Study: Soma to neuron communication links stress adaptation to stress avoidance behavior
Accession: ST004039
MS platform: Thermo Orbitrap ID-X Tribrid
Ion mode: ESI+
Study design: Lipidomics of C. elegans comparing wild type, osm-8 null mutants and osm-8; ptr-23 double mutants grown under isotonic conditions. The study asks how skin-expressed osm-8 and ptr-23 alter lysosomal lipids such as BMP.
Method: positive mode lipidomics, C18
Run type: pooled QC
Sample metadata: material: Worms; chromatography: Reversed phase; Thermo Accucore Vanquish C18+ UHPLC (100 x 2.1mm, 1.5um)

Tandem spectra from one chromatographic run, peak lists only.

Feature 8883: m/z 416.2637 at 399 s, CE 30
strong (>30%): 57.5926 66.2741 66.3814 120.1986 157.3072 163.0003

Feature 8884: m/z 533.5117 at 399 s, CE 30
strong (>30%): 61.4729 94.1332 94.8232 130.0949 214.1822

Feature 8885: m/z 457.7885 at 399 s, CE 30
strong (>30%): 65.7904 101.1914 119.4149 176.4648 414.3714

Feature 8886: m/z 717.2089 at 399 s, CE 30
strong (>30%): 102.0917 109.9580 184.0730 216.1219 490.8135

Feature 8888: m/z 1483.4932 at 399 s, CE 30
strong (>30%): 184.0746 230.9289 342.0677 1221.5354 1271.5690

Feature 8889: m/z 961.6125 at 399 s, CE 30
strong (>30%): 120.0577 278.8280 773.8615 901.3920 943.1226

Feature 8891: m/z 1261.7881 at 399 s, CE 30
strong (>30%): 665.4547 666.4577
medium (5-30%): 146.9816 487.2236 643.4720 667.4618 789.4531 790.4469 848.5116 849.5296 850.5222
weak (<5%): 286.7970 336.1510 337.7934 611.5350 1126.8721

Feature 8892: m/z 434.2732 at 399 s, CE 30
strong (>30%): 54.8146 72.2782 89.8134 110.3845 113.6156 250.3786

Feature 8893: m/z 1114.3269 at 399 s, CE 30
strong (>30%): 288.8179 312.2318 642.6402 764.5452

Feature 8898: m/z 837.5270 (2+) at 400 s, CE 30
strong (>30%): 184.0731
medium (5-30%): 524.3090 665.4521 666.4574 789.4454 848.5225
weak (<5%): 184.0519 185.0777 643.4728 790.4564 826.5341 849.5314

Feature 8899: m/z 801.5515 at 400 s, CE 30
strong (>30%): 184.0731 219.1740
weak (<5%): 86.0963 124.9996

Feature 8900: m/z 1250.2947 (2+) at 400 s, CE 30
strong (>30%): 184.0730
medium (5-30%): 185.0760 321.0550 376.6703 413.1196 524.3134 525.3190 644.8627 665.4544 666.4565 667.4548 790.4400 791.4620 827.5473 848.5210 849.5216 930.2105 1333.8406
weak (<5%): 183.3841 188.3081

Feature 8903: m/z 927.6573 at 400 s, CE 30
strong (>30%): 184.0737 395.5782
medium (5-30%): 267.8128 415.9262

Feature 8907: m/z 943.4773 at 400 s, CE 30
strong (>30%): 184.0731
medium (5-30%): 300.0142 301.0143 524.3158
weak (<5%): 131.1426 181.0269 517.3643 525.3224 676.1302 826.5291

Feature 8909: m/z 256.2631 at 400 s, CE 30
strong (>30%): 256.2643
medium (5-30%): 71.6317 103.3798 103.3990 111.0806 136.3534 142.5634

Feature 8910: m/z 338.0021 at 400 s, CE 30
strong (>30%): 56.1501 88.1550 88.9457 175.3212 202.4271 265.7047

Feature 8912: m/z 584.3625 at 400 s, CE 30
strong (>30%): 84.0807 89.0596 120.0575 123.1172 133.0859 202.1073 216.1223 284.1873 325.7240 367.2604
medium (5-30%): 166.8479

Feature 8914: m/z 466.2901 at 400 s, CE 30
strong (>30%): 59.4650 66.5603 116.7900 149.4899 186.7792

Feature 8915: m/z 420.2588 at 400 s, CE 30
strong (>30%): 57.4063 76.0780 90.3318 136.6976 145.2911 158.7421

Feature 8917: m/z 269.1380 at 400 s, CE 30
strong (>30%): 50.4933 51.7865 52.0938 66.0025 75.8319 107.3256 137.1322 137.8991

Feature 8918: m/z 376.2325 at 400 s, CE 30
strong (>30%): 55.2813 60.3023 68.2039 88.1116 114.9586 265.5414 267.6578 289.8385

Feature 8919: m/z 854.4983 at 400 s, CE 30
strong (>30%): 184.0730
medium (5-30%): 524.3160
weak (<5%): 108.0822 124.9998 185.0758

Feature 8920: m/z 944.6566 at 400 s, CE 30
strong (>30%): 184.0730
medium (5-30%): 185.0773 301.0154 302.0111 524.3157 525.3181 827.5372
weak (<5%): 125.0005 184.0527 548.3082

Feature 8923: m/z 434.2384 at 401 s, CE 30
strong (>30%): 55.9191 58.0870 62.0000 63.0659 72.9479 81.0695 88.1119 88.9586 105.1074 105.9620 106.1063 113.1418 118.8974 120.9632 126.9645 128.9952 131.8741 133.0031 133.1034 148.9363 151.8289 166.0101 222.2786 250.9874 256.8069 271.7564 303.3275 304.8670 308.0475 320.7116 323.6520 326.3194 326.8849 339.0717 342.3178 358.0984

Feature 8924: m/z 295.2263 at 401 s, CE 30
strong (>30%): 88.0714 123.0798 123.1169 204.2094

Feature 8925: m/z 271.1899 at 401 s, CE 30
strong (>30%): 51.4686 57.6679 138.7784 159.7263 222.5480 244.6598

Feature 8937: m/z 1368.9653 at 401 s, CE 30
strong (>30%): 184.0731
medium (5-30%): 157.8199 185.0761 186.0772 194.9364 1154.8951

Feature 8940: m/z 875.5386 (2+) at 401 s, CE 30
strong (>30%): 166.1590 858.0524 858.5497
medium (5-30%): 167.1625 184.0743 187.0244 202.1075 216.1236 284.1857 285.1844 298.2001 367.2604 467.8154 508.8490 568.3628 650.4368 750.9969 769.4736 857.5533 859.0574 1052.6705 1134.7206 1270.2504 1548.9161 1549.9336 1550.9895
weak (<5%): 406.7943

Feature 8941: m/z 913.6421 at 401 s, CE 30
strong (>30%): 102.9501 184.0735 281.7869 441.1040 798.6679 910.4138

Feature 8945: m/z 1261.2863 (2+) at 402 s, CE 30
strong (>30%): 665.4555 789.4491 848.5209
medium (5-30%): 184.0755 384.2510 551.3809 666.4569 849.5131 890.8533 1088.9550 1559.6057

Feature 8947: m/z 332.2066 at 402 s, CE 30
strong (>30%): 52.9844 88.1118 169.0859 257.1979

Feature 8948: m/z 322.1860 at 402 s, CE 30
strong (>30%): 56.5232 80.6039 87.1109 93.8506 103.4016 301.6466

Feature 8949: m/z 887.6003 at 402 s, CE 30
strong (>30%): 184.0735
medium (5-30%): 93.0673 185.0779 214.1988 239.7257 346.0434 536.7348 564.7722

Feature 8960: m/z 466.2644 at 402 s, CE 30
strong (>30%): 60.2842 64.3470 87.9446 129.7527 207.4293 273.0946 292.5970

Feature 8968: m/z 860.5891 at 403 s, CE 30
strong (>30%): 184.0732
medium (5-30%): 801.4890
weak (<5%): 92.1192 108.8958 158.1149 677.5177

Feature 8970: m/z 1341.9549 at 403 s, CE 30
strong (>30%): 184.0733
medium (5-30%): 175.7999 278.7997 400.6785 802.5323 1179.9392

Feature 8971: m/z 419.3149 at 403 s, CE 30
strong (>30%): 57.0699 59.0602 71.0853 85.1012 145.9866 149.0236
medium (5-30%): 88.9219

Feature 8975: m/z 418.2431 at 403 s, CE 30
strong (>30%): 71.9450 84.5504 88.1119 88.4146 199.9884

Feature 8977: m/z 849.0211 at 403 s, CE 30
strong (>30%): 146.9816 665.4537 666.4570
medium (5-30%): 184.0732 487.2203 789.4447 790.4501
weak (<5%): 91.0541 93.0696 119.0851 131.0853 359.2597 488.2283 643.4713 644.4773

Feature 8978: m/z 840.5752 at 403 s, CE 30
strong (>30%): 184.0730
weak (<5%): 125.0003 185.0761
